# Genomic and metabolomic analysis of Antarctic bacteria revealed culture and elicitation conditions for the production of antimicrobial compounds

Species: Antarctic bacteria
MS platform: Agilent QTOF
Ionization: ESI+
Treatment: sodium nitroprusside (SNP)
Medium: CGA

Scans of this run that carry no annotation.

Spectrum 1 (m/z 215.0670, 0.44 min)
54.985	0.19
55.933	0.61
62.978	0.46
68.045	0.27
70.947	0.14
72.936	0.78
77.041	0.39
77.050	0.10
82.940	0.89
98.936	0.49
115.048	0.88
129.900	1.00

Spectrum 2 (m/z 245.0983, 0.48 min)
55.926	0.25
56.039	0.11
56.935	0.27
56.959	0.15
62.975	0.10
70.950	0.10
70.986	0.10
71.947	0.23
72.070	0.08
72.929	1.00
85.979	0.08
111.857	0.07
116.928	0.13
130.052	0.05

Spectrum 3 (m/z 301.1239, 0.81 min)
51.943	0.16
54.985	0.05
58.062	1.00
65.036	0.44
69.067	0.58
77.037	0.41
78.042	0.17
94.076	0.19
116.933	0.43
125.094	0.47
167.062	0.04
183.059	0.11
184.076	0.16

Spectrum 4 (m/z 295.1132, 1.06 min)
66.967	0.37
70.057	1.00
72.929	0.15
76.019	0.09
82.971	0.28
91.046	0.44
92.037	0.58
93.043	0.44
98.960	0.20
104.041	0.17
115.042	0.18
120.062	0.40
121.005	0.24
133.972	0.34

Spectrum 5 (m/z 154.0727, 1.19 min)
51.006	0.36
52.001	0.06
54.020	1.00
70.046	0.69
72.916	0.43
80.025	0.71
125.005	0.17

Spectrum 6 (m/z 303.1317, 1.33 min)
55.050	0.09
65.034	0.15
68.042	1.00
69.046	0.14
70.056	0.17
77.030	0.25
78.033	0.15
79.045	0.07
81.061	0.08
91.043	0.28
93.059	0.08
103.044	0.55
120.068	0.10
151.033	0.09

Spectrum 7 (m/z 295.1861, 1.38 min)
51.022	0.20
65.033	0.48
77.039	0.42
97.039	0.32
103.054	0.63
115.055	0.20
120.877	0.31
127.050	0.11
132.080	0.11
154.062	0.22
181.070	1.00
191.083	0.23
195.080	0.46
234.108	0.53

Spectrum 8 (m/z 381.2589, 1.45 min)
58.039	0.37
77.065	0.15
79.021	1.00
80.018	0.33
94.985	0.73
107.043	0.63
130.995	0.25
136.018	0.99
146.035	0.49
179.939	0.69
210.001	0.83
276.988	0.05
282.996	0.68

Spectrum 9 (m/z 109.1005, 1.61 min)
50.014	0.34
51.023	0.41
53.938	0.19
55.933	1.00
57.933	0.15
77.047	0.27
78.022	0.05

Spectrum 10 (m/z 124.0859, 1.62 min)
51.001	0.35
52.917	0.47
55.912	1.00
57.911	0.57
61.988	0.33
69.904	0.28
85.978	0.13

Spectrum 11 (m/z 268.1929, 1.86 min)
65.031	0.35
66.039	0.20
77.030	0.64
80.040	0.19
91.030	0.20
91.043	0.45
93.046	0.19
115.038	0.22
117.044	0.17
118.052	0.81
166.046	0.28
167.054	1.00
168.059	0.81
169.065	0.18

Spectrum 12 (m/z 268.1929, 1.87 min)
65.032	0.39
66.039	0.45
77.029	0.46
91.044	0.49
107.049	0.16
117.044	0.28
118.051	0.63
119.054	0.12
128.045	0.17
154.048	0.17
166.045	0.21
167.055	1.00
168.061	0.48
182.077	0.16
